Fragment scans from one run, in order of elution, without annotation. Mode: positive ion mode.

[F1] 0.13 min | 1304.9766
(602.0468, 659);(644.0136, 640);(681.9420, 950);(683.9473, 1705);(685.9489, 698)
(701.9625, 10000);(702.3129, 640);(702.8936, 892);(702.9586, 2771);(703.9613, 3237)
(704.9147, 795);(704.9752, 1124);(711.9585, 1647);(712.9678, 833);(713.9575, 988)
(963.7159, 698);(974.9813, 581);(1304.9742, 1299)

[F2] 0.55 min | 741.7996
(126.0555, 914);(167.0325, 2491);(179.0320, 1116);(186.0761, 1172);(189.0879, 984)
(197.0447, 2024);(200.1393, 1542);(204.0861, 1395);(210.1258, 991);(228.1345, 1536)
(245.1122, 1403);(256.0828, 1179);(274.0909, 10000);(275.0959, 1158);(292.1018, 1912)
(517.2615, 914);(534.2352, 1089);(535.2727, 1912)

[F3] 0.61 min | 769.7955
(126.0544, 1510);(138.0552, 1165);(167.0332, 2192);(179.0325, 896);(186.0772, 1428)
(196.0605, 965);(197.0438, 2450);(199.1077, 1384);(204.0862, 2494);(256.0824, 1390)
(268.1266, 965);(274.0916, 10000);(275.0938, 1184);(292.1006, 2651);(366.1386, 990)
(405.1971, 4561);(406.2016, 1372);(591.2597, 2192)

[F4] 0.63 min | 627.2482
(121.0273, 1558);(126.0551, 2379);(138.0548, 3452);(151.0400, 1348);(167.0347, 2695)
(186.0749, 2495);(189.0849, 1906);(196.0621, 1453);(197.0451, 3096);(204.0882, 4075)
(214.0714, 2106);(232.0832, 1379);(256.0801, 1400);(274.0919, 10000);(275.0963, 1558)
(292.1006, 2106);(306.1671, 1621);(624.0318, 2705)

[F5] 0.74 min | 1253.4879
(126.0536, 1271);(186.0761, 2859);(189.0869, 1678);(204.0868, 10000);(205.0901, 1242)
(274.0912, 6953);(275.0928, 1116);(292.1022, 5479);(306.1653, 4612);(366.1393, 1569)
(495.1796, 4612);(509.2440, 1902);(657.2319, 1846);(800.3359, 2163);(801.3381, 1141)
(948.3265, 1274);(962.3864, 1042);(1253.4846, 1748)

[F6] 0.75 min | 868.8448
(121.0292, 2152);(126.0548, 1427);(151.0388, 1552);(167.0335, 1337);(168.0640, 1914)
(179.0338, 1483);(197.0433, 1779);(204.0862, 3896);(214.0680, 1948);(217.1211, 2028)
(274.0911, 10000);(275.0971, 2242);(292.1024, 2910);(495.1739, 1246);(555.2408, 2390)
(573.2504, 3489);(789.3599, 2708);(790.3704, 1597)

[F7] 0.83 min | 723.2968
(121.0288, 2180);(126.0565, 1355);(138.0561, 1604);(167.0324, 2585);(172.0581, 1401)
(186.0756, 2944);(199.1091, 1714);(204.0880, 3582);(214.0713, 1526);(217.1190, 3101)
(256.0812, 1417);(274.0895, 10000);(292.1030, 1744);(366.1367, 1401);(369.1778, 1449)
(537.2315, 1371);(555.2496, 1401);(573.2532, 3179)

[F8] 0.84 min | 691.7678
(121.0276, 1594);(126.0547, 3708);(138.0536, 1583);(144.0652, 1531);(167.0331, 2583)
(168.0655, 1572);(186.0771, 3081);(197.0443, 2869);(204.0868, 3167);(214.0720, 1838)
(215.0554, 1807);(217.1195, 2104);(219.1346, 1838);(274.0918, 10000);(275.0941, 1934)
(292.1031, 3145);(399.1854, 1626);(435.2079, 2710)

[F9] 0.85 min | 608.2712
(121.0281, 2781);(138.0537, 4319);(144.0636, 3320);(167.0343, 4260);(179.0338, 2520)
(184.0616, 2120);(186.0760, 5020);(197.0444, 5459);(204.0866, 5762);(212.0994, 2600)
(230.1140, 3401);(256.0834, 3259);(274.0918, 10000);(292.0991, 2480);(325.1838, 2539)
(444.2426, 5918);(445.2500, 2639);(559.3050, 3000)

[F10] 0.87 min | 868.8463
(167.0342, 2092);(179.0333, 748);(197.0448, 1987);(204.0853, 1329);(214.0687, 706)
(215.0556, 684);(217.1175, 1470);(232.0809, 693);(256.0805, 1287);(274.0913, 10000)
(275.0955, 1417);(292.1027, 3105);(369.1762, 750);(555.2408, 2065);(573.2507, 2554)
(603.2964, 1225);(789.3609, 2146);(790.3624, 1070)

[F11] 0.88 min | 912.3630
(167.0336, 1886);(186.0763, 1199);(196.0610, 806);(197.0452, 1804);(204.0868, 1943)
(215.0566, 977);(217.1187, 1240);(256.0809, 1188);(274.0913, 10000);(275.0918, 1613)
(292.1036, 4419);(318.1657, 853);(603.3016, 1049);(642.2729, 1282);(660.2870, 2832)
(661.2833, 889);(876.3907, 3250);(877.3912, 1225)

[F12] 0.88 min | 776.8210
(121.0303, 1259);(126.0537, 1671);(167.0354, 2301);(186.0755, 1288);(189.1205, 1534)
(196.0628, 1199);(197.0437, 1996);(204.0848, 2969);(274.0921, 10000);(275.0958, 1396)
(292.1023, 2715);(399.1876, 1780);(417.2000, 1918);(498.2469, 1819);(499.2514, 1199)
(516.2654, 1691);(605.3095, 2360);(606.3147, 1554)

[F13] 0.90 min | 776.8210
(121.0286, 1704);(126.0572, 1357);(138.0547, 1737);(167.0346, 3821);(186.0753, 1390)
(197.0437, 3083);(204.0872, 3093);(214.0703, 1488);(229.1197, 1976);(274.0910, 10000)
(275.0913, 2205);(292.0986, 2573);(399.1866, 3789);(417.2025, 1715);(498.2564, 2737)
(516.2641, 3354);(605.3137, 3975);(606.3204, 1575)

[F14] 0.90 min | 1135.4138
(121.0295, 990);(126.0527, 1189);(138.0545, 2446);(167.0332, 1700);(168.0650, 3516)
(186.0767, 2087);(197.0424, 1223);(204.0868, 8525);(205.0911, 939);(214.0728, 882)
(274.0917, 10000);(275.0956, 1309);(292.1012, 3408);(293.1048, 1081);(366.1389, 6426)
(367.1419, 1450);(657.2387, 1758);(1077.4072, 905)

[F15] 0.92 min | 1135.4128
(126.0544, 781);(138.0549, 3862);(167.0357, 1357);(168.0648, 3845);(179.0321, 886)
(186.0769, 1495);(204.0865, 8569);(205.0902, 1003);(214.0694, 698);(215.0560, 648)
(256.0828, 864);(274.0920, 10000);(275.0955, 853);(292.1026, 4143);(366.1378, 6230)
(367.1437, 1879);(528.1886, 958);(657.2333, 2366)

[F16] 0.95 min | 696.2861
(126.0551, 2065);(138.0575, 1553);(151.0391, 1763);(167.0333, 4829);(168.0641, 1710)
(179.0334, 1763);(186.0785, 1724);(196.0597, 1592);(197.0436, 4565);(204.0866, 3447)
(215.0569, 1514);(215.1383, 5278);(219.1367, 2184);(256.0788, 3079);(274.0904, 10000)
(275.0968, 2791);(292.1017, 2659);(444.2437, 1671)

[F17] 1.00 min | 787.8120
(121.0283, 1577);(138.0537, 1727);(167.0335, 2969);(179.0315, 1416);(186.0753, 2136)
(197.0450, 2683);(201.1230, 1565);(204.0862, 2285);(214.0756, 1577);(274.0912, 10000)
(275.0944, 1814);(292.1030, 5093);(293.1043, 1466);(314.0843, 1591);(399.1871, 1863)
(516.2679, 1416);(605.3128, 2659);(606.3297, 1615)

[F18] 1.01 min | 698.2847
(121.0296, 1030);(126.0559, 1450);(166.0481, 1246);(167.0343, 2764);(179.0351, 1328)
(186.0734, 1544);(187.1455, 1165);(196.0590, 1423);(197.0434, 3210);(204.0853, 2996)
(214.0704, 1219);(215.1391, 3118);(234.1092, 2195);(274.0922, 10000);(275.0991, 1003)
(292.1037, 2588);(366.1359, 1301);(448.2366, 1572)

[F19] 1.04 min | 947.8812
(121.0289, 1050);(166.0544, 1195);(167.0338, 2186);(168.0648, 1166);(186.0755, 1676)
(197.0446, 2915);(204.0862, 5454);(215.0572, 1953);(256.0832, 1006);(274.0916, 10000)
(275.0940, 2303);(276.0983, 1166);(292.1010, 2245);(366.1342, 1298);(603.3010, 1254)
(713.2988, 1152);(731.2604, 1152);(731.3250, 2026)

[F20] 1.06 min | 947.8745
(121.0302, 1011);(138.0537, 1915);(144.0647, 1508);(167.0316, 1614);(168.0664, 1028)
(186.0770, 1791);(204.0857, 5176);(205.0892, 1082);(217.1185, 1152);(256.0796, 1437)
(274.0920, 10000);(275.0959, 2128);(292.1008, 5444);(366.1378, 1578);(495.1671, 1951)
(731.3156, 1897);(732.3226, 1135);(828.3668, 975)

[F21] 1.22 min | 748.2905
(121.0266, 1581);(167.0370, 2202);(168.0353, 1632);(179.0321, 1554);(180.0294, 1581)
(182.0441, 2150);(196.0624, 1658);(197.0432, 2073);(204.0868, 3394);(215.0550, 1710)
(274.0918, 10000);(300.1173, 1710);(316.1017, 5312);(318.1243, 1554);(334.1131, 2487)
(399.1855, 2253);(417.1982, 2306);(506.2457, 2927)

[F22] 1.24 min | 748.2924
(168.0670, 3010);(172.0620, 2095);(179.0329, 4136);(196.0575, 2095);(197.0455, 1754)
(204.0875, 1990);(256.0814, 2278);(274.0923, 10000);(275.0921, 1571);(292.0990, 2539)
(300.1222, 2461);(316.1045, 3586);(317.1068, 1544);(334.1113, 2749);(335.1667, 1597)
(399.1873, 3691);(417.2042, 2303);(506.2408, 4790)

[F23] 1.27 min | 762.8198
(167.0343, 2600);(168.0661, 1777);(179.0282, 2228);(186.0745, 4006);(189.1262, 3076)
(196.0613, 2891);(197.0447, 3501);(204.0849, 3633);(232.0804, 2520);(256.0881, 2334)
(272.1235, 1777);(274.0942, 10000);(275.0948, 1963);(292.1050, 2812);(442.2376, 1990)
(460.2408, 2096);(577.3176, 3872);(578.3201, 3474)

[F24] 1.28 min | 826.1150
(126.0564, 273);(138.1390, 280);(146.0592, 462);(168.0681, 273);(186.0746, 560)
(188.0424, 287);(188.0707, 4548);(189.0749, 700);(204.0848, 490);(205.0954, 1001)
(274.0839, 777);(316.0975, 266);(387.1021, 266);(621.8334, 287);(621.8750, 322)
(622.0277, 10000);(623.0309, 2162);(624.0345, 378)

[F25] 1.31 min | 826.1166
(85.0311, 288);(138.0563, 281);(146.0593, 509);(168.0678, 328);(186.0789, 409)
(188.0699, 5059);(189.0766, 616);(204.0892, 355);(205.0944, 1581);(205.9568, 295)
(274.0918, 576);(442.0888, 255);(477.9969, 315);(539.9998, 341);(621.8972, 301)
(622.0289, 10000);(623.0322, 2211);(624.0420, 469)

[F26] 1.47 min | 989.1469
(147.0919, 810);(160.0402, 1475);(174.0588, 1656);(175.0851, 1656);(189.0711, 846)
(191.0838, 1710);(204.0893, 792);(261.1045, 1001);(278.1328, 764);(279.1174, 1328)
(289.0992, 964);(307.1104, 5005);(308.1104, 873);(324.1372, 10000);(325.1392, 3730)
(326.1309, 1346);(368.1275, 3750);(369.1307, 883)

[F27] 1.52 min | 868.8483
(126.0516, 1638);(138.0540, 2192);(167.0356, 3037);(174.0557, 1301);(186.0696, 1422)
(204.0839, 3494);(205.0988, 1326);(274.0910, 10000);(275.0945, 3325);(292.1019, 4072)
(307.1080, 2578);(324.1373, 4963);(427.2161, 1349);(555.2346, 1398);(573.2418, 2073)
(603.2874, 2024);(789.3614, 1880);(790.3633, 1783)

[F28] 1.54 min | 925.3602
(106.0659, 1730);(151.0870, 1442);(174.0564, 1389);(175.0869, 1493);(186.0779, 1991)
(204.0881, 2271);(274.0904, 3816);(279.1155, 1379);(292.0996, 2384);(306.1656, 1886)
(307.1093, 4656);(308.1128, 1423);(324.1365, 10000);(325.1382, 2472);(368.1264, 5503)
(495.1792, 1808);(534.2772, 5991);(535.2827, 1703)

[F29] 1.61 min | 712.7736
(126.0552, 1980);(151.0379, 2294);(167.0333, 3628);(179.0337, 5869);(186.0761, 2952)
(197.0444, 3882);(201.1220, 2097);(204.0862, 4846);(219.1335, 3428);(256.0810, 2306)
(274.0919, 10000);(275.0944, 2566);(292.1021, 3428);(300.1181, 2000);(316.1032, 6748)
(317.1050, 1890);(334.1118, 2228);(435.2076, 2522)

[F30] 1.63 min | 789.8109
(121.0256, 2186);(126.0544, 3230);(167.0337, 5503);(168.0653, 1749);(179.0341, 3047)
(186.0743, 1622);(197.0426, 3513);(204.0863, 4077);(214.0697, 1580);(227.1010, 1805)
(256.0819, 3301);(274.0917, 10000);(275.0941, 2073);(292.1039, 2271);(344.1816, 8379)
(431.2104, 2087);(631.2883, 4810);(632.2947, 1566)

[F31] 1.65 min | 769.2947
(126.0538, 1807);(138.0562, 2500);(166.0498, 1693);(167.0367, 4114);(168.0649, 1661)
(179.0333, 4419);(186.0771, 2563);(197.0430, 2178);(204.0872, 4128);(238.0695, 2225)
(274.0912, 10000);(275.0963, 2693);(292.1044, 3049);(300.1232, 2162);(316.1063, 2742)
(318.1335, 2952);(358.1136, 4194);(506.2433, 2080)

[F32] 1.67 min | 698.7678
(121.0283, 959);(126.0538, 1102);(167.0344, 2710);(185.0921, 841);(186.0756, 1284)
(196.0607, 931);(197.0445, 2441);(204.0861, 2473);(214.0696, 793);(247.1101, 1559)
(256.0806, 1306);(274.0914, 10000);(275.0945, 1033);(292.1022, 1710);(316.1326, 1678)
(334.1421, 839);(446.2600, 811);(449.2043, 1635)

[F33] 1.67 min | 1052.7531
(126.0554, 1251);(138.0533, 1135);(144.0631, 1102);(167.0335, 1329);(168.0652, 825)
(179.0341, 1152);(186.0761, 2065);(197.0454, 2336);(204.0844, 3528);(256.0821, 908)
(274.0912, 10000);(275.0966, 1378);(292.1029, 4048);(307.1136, 958);(324.1355, 1517)
(366.1388, 1495);(495.1813, 1190);(530.2833, 847)

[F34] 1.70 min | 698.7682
(121.0277, 2336);(167.0331, 3823);(179.0332, 1514);(186.0755, 1934);(196.0608, 1354)
(197.0448, 3523);(204.0869, 3735);(214.0701, 1053);(215.0553, 1199);(232.0826, 1204)
(247.1091, 2279);(256.0797, 1469);(274.0903, 10000);(275.0953, 1893);(292.1016, 2512)
(316.1328, 1469);(446.2612, 1305);(449.2054, 1270)

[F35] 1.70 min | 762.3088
(121.0276, 2537);(126.0544, 2119);(138.0557, 2986);(151.0383, 2086);(167.0349, 3643)
(168.0676, 1846);(179.0339, 4172);(182.0442, 1846);(186.0761, 3804);(189.0859, 2231)
(196.0608, 1653);(197.0437, 2537);(204.0856, 4751);(274.0904, 10000);(275.0936, 1733)
(316.1014, 2888);(334.1151, 2617);(534.2718, 3579)

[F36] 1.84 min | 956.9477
(126.0545, 717);(138.0547, 768);(167.0332, 1729);(168.0651, 698);(186.0760, 1569)
(197.0436, 1655);(204.0868, 2374);(214.0706, 732);(215.0545, 891);(215.1393, 835)
(232.0800, 688);(256.0808, 1100);(274.0914, 10000);(275.0952, 1205);(292.1016, 3154)
(366.1384, 674);(751.4319, 891);(752.4382, 619)

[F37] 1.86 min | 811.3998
(121.0277, 912);(126.0546, 3210);(138.0544, 1466);(144.0648, 1504);(167.0340, 2395)
(183.1488, 929);(186.0765, 3977);(197.0448, 2379);(204.0862, 6221);(211.1440, 1151)
(215.1383, 2404);(256.0803, 1252);(274.0919, 10000);(275.0960, 1139);(292.1018, 2683)
(308.1947, 1049);(751.4324, 2673);(752.4373, 1306)

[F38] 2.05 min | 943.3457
(160.0431, 10000);(161.0449, 660);(162.0380, 214);(191.0810, 1321);(337.2513, 355)
(350.1158, 4841);(351.1178, 724);(462.2669, 2583);(463.2691, 669);(478.2619, 401)
(480.2756, 1313);(481.2781, 316);(498.2870, 612);(516.2994, 223)

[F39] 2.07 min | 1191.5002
(337.2517, 1351);(462.2666, 10000);(463.2696, 3086);(464.2682, 759);(480.2768, 6973)
(481.2799, 2240);(482.2782, 558);(498.2877, 6001);(499.2905, 1890);(500.2883, 565)
(516.2966, 1543);(517.3013, 406);(1013.5767, 1315);(1014.5795, 731);(1031.5879, 1301)
(1032.5878, 961);(1111.5460, 815);(1112.5470, 541)

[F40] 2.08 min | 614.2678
(126.0213, 1357);(199.1471, 555);(208.0632, 1149);(209.1326, 583);(213.1627, 518)
(227.1431, 1206);(227.1798, 406);(241.1953, 373);(319.2402, 1501);(337.2517, 5239)
(338.2540, 1161);(352.1556, 325);(462.2650, 10000);(463.2691, 3389);(464.2659, 1140)
(480.2751, 1801);(481.2769, 713);(498.2864, 580)

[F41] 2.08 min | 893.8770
(126.0218, 620);(159.1152, 218);(208.0644, 229);(227.1447, 435);(227.1807, 204)
(319.2405, 480);(337.2518, 2493);(338.2555, 867);(462.2670, 10000);(463.2682, 3025)
(464.2658, 906);(465.2634, 262);(480.2766, 4543);(481.2809, 1638);(482.2773, 396)
(498.2864, 2620);(499.2882, 739);(516.2966, 425)

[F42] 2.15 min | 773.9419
(126.0222, 8984);(159.1158, 2310);(165.1273, 1893);(199.1458, 2170);(337.2492, 4133)
(353.2509, 3303);(354.2462, 2333);(355.2633, 4319);(373.2695, 1940);(460.2457, 2079)
(462.2633, 5684);(463.2662, 2656);(478.2577, 8081);(479.2597, 4734);(480.2770, 10000)
(481.2748, 2795);(496.2698, 5566);(498.2813, 3418)

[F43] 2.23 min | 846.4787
(126.0189, 405);(208.0643, 344);(227.1406, 296);(267.1725, 1158);(285.1856, 493)
(313.1773, 370);(319.2395, 724);(331.1888, 825);(332.1896, 318);(337.2518, 2820)
(338.2538, 679);(352.1579, 366);(462.2660, 10000);(463.2685, 3118);(464.2677, 860)
(480.2745, 2830);(481.2788, 814);(498.2853, 870)

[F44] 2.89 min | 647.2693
(115.0376, 596);(190.0833, 1144);(205.0964, 1149);(255.1128, 1090);(271.1038, 660)
(284.1165, 660);(285.1189, 618);(286.1316, 687);(299.1384, 10000);(300.1429, 1927)
(301.1169, 1332);(311.1410, 521);(327.1334, 1692);(353.1472, 553);(441.1664, 1703)
(443.1806, 1390);(444.1820, 521);(647.2678, 3147)

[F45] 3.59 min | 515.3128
(86.0959, 391);(104.1070, 4199);(105.1095, 243);(146.9818, 2286);(164.9950, 223)
(184.0739, 201);(216.9789, 212);(313.2737, 3350);(314.2763, 370);(415.2212, 338)
(459.2476, 10000);(460.2507, 1121);(478.3288, 551)

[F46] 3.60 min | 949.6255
(104.1062, 1929);(105.1050, 218);(130.9242, 233);(170.0854, 255);(184.0730, 3362)
(185.0770, 298);(300.2940, 247);(302.1569, 218);(313.2683, 269);(441.3503, 240)
(478.2729, 429);(478.3327, 903);(479.3240, 211);(496.3393, 10000);(496.8822, 269)
(497.3428, 2074);(498.3434, 815)

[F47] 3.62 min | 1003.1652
(104.1067, 4683);(105.1094, 330);(184.0738, 3027);(459.2462, 2461);(460.2539, 751)
(478.3307, 898);(479.3340, 380);(496.3398, 10000);(497.3432, 2455);(498.3458, 898)
(508.3385, 321);(510.3548, 356);(518.3204, 6665);(519.3242, 1323);(520.3234, 432)
(991.6703, 1276);(992.6780, 473);(993.6827, 338)

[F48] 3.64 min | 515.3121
(86.0975, 261);(104.1068, 4114);(146.9818, 2815);(164.9930, 468);(176.9921, 256)
(184.0748, 345);(216.9776, 345);(313.2738, 3040);(314.2754, 272);(415.2204, 318)
(459.2473, 10000);(460.2491, 1100);(478.3302, 358)

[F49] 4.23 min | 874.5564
(104.1060, 575);(138.0547, 506);(142.0254, 588);(216.0609, 657);(297.1786, 807)
(310.3144, 985);(341.3040, 10000);(342.3101, 3284);(343.3162, 1081);(421.2727, 1149)
(464.3170, 780);(465.3113, 684);(482.3224, 3625);(483.3221, 1081);(524.3686, 520)
(540.1272, 547);(546.3497, 1026);(745.4980, 711)

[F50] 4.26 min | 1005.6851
(104.1067, 1611);(184.0730, 3264);(185.0750, 308);(258.1108, 283);(341.3046, 216)
(482.3232, 204);(504.3144, 213);(506.3579, 567);(507.3620, 286);(524.3705, 10000)
(525.3716, 2428);(526.2874, 939);(526.3755, 579);(527.2844, 247);(546.3444, 219)

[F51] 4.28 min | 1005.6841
(104.1070, 1909);(184.0730, 3447);(185.0775, 231);(258.1065, 264);(487.2878, 209)
(506.3586, 760);(507.3663, 225);(508.3669, 292);(524.3698, 10000);(525.3716, 2881)
(526.2933, 237);(526.3799, 626);(546.3503, 328);(547.3558, 253)

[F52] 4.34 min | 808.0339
(86.0926, 362);(104.1070, 2979);(105.1089, 432);(146.9811, 1236);(184.0720, 3411)
(185.0805, 408);(341.3046, 589);(487.2796, 10000);(488.2808, 1842);(489.2798, 391)
(506.3625, 449);(524.3679, 297);(546.2852, 851);(546.3524, 6436);(547.3564, 1755)
(548.3616, 519);(623.5021, 350);(805.0350, 344)

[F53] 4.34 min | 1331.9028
(104.1074, 5054);(105.1109, 615);(184.0734, 1372);(186.0754, 1270);(204.0855, 3296)
(341.3090, 641);(366.1380, 4424);(367.1441, 756);(487.2830, 1461);(488.2854, 1064)
(524.3687, 2487);(546.3524, 10000);(547.3555, 2974);(751.5225, 731);(809.6400, 846)
(811.6008, 884);(1069.7114, 1243);(1070.7239, 1077)

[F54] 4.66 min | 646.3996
(163.0016, 238);(199.0223, 1098);(217.0299, 204);(451.3523, 211);(468.3596, 242)
(469.3640, 10000);(470.3684, 3379);(471.3704, 685);(627.3843, 369);(646.3973, 562)

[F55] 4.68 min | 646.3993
(165.0904, 242);(199.0217, 1049);(469.3636, 10000);(470.3670, 3350);(471.3730, 693)
(627.3837, 320);(646.3927, 620)

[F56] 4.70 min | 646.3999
(165.0924, 544);(199.0216, 1240);(469.3644, 10000);(470.3667, 2937);(471.3721, 612)
(627.3793, 254);(646.3981, 639)

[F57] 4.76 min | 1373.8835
(108.0424, 337);(126.0554, 554);(138.0570, 1047);(144.0631, 464);(168.0690, 367)
(186.0512, 322);(186.0757, 4121);(187.0789, 516);(204.0866, 7666);(205.0891, 770)
(222.0987, 449);(366.1378, 10000);(367.1432, 1631);(368.1377, 314);(666.6410, 501)
(683.6360, 314);(685.6578, 314);(806.5308, 307)

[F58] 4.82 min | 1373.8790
(126.0553, 1116);(138.0542, 508);(144.0691, 594);(168.0679, 594);(184.0747, 581)
(186.0775, 3567);(187.0775, 301);(204.0455, 287);(204.0859, 6206);(205.0916, 1196)
(222.1009, 414);(366.1386, 10000);(367.1419, 2458);(368.1476, 508);(666.6465, 321)
(668.2445, 260);(684.6522, 795);(685.6553, 488)

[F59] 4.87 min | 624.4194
(165.0909, 2803);(166.0935, 383);(331.9537, 305);(351.9586, 243);(393.9708, 437)
(413.9777, 428);(415.9757, 217);(455.9879, 351);(475.9950, 408);(477.9890, 625)
(478.9868, 205);(540.0066, 1508);(541.0096, 246);(558.0187, 611);(622.0281, 10000)

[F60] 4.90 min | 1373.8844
(126.0548, 433);(127.0432, 395);(138.0554, 707);(144.0661, 461);(168.0629, 323)
(184.0745, 493);(186.0762, 3120);(187.0768, 636);(204.0866, 5552);(205.0894, 285)
(222.0989, 302);(282.2761, 225);(366.1381, 10000);(367.1425, 2214);(368.1349, 482)
(369.1454, 214);(666.6345, 236);(684.6476, 471)

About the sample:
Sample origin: Mus musculus
Mass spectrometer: impact
Material: feces
Genotype: ApoE knockout
Dataset: ApoE-Knockout Mice Hypoxia Antibiotics
Tags: Fecal, Mouse, Hypoxia
